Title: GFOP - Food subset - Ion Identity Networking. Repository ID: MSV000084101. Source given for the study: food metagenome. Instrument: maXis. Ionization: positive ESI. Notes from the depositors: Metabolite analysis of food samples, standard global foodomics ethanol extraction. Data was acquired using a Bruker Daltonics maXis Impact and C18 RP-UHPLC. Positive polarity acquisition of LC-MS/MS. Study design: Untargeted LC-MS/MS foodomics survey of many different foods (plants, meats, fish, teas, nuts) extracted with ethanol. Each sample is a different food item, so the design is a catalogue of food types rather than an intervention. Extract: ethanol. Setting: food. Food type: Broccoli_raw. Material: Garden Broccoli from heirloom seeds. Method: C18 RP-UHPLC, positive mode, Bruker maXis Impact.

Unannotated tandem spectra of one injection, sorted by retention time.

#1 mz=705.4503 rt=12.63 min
strong (>30%): 148.997 579.443 705.451
medium (5-30%): 135.117 465.240 557.455 558.468 580.445 583.486 597.452

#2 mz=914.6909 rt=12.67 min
strong (>30%): 634.449 914.691
medium (5-30%): 196.056 635.451
weak (<5%): 195.089 636.453 637.461 743.465 744.467 746.495

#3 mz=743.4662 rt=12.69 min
strong (>30%): 148.997 617.459 619.471 743.466
medium (5-30%): 167.008 465.240 595.475 597.490 618.461 620.476

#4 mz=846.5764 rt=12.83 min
strong (>30%): 124.087 597.489 598.493
medium (5-30%): 123.091 125.084 548.246 599.498 843.518 844.062 844.548

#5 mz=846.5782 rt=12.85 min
strong (>30%): 124.087 597.489
medium (5-30%): 123.091 125.083 548.237 595.472 598.492 843.509 844.059 844.548

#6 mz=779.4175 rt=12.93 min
strong (>30%): 597.490 598.492
medium (5-30%): 183.040 189.005 225.040 279.087 335.151 337.162 339.163 595.479

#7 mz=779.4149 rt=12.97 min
strong (>30%): 597.490
medium (5-30%): 183.040 189.006 225.040 335.151 337.164 337.270 339.163 595.475 598.490

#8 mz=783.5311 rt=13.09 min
strong (>30%): 597.487 598.491
medium (5-30%): 595.473 599.498
weak (<5%): 183.041 261.222 263.237 335.259 337.272 596.475

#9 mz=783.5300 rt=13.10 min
strong (>30%): 597.487 598.491
medium (5-30%): 183.041 595.473 596.474 599.495
weak (<5%): 121.100 263.236 335.258 337.273

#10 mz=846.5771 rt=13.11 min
strong (>30%): 124.086 125.079
medium (5-30%): 123.091 126.082 127.086 597.487 598.490 617.507 618.512 843.520

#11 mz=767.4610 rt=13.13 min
strong (>30%): 767.460
medium (5-30%): 170.978 323.195 325.211 465.237 487.219 489.235 765.445
weak (<5%): 467.252 488.221

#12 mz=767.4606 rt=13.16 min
strong (>30%): 767.461
medium (5-30%): 323.193 325.211 465.237 467.252 487.216 489.238 765.442
weak (<5%): 170.979 488.227

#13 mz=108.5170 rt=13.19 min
strong (>30%): 57.937 99.948 102.957 106.017
medium (5-30%): 97.007

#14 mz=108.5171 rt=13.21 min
strong (>30%): 90.950 97.010 99.948 101.948 106.014
medium (5-30%): 57.935 102.954
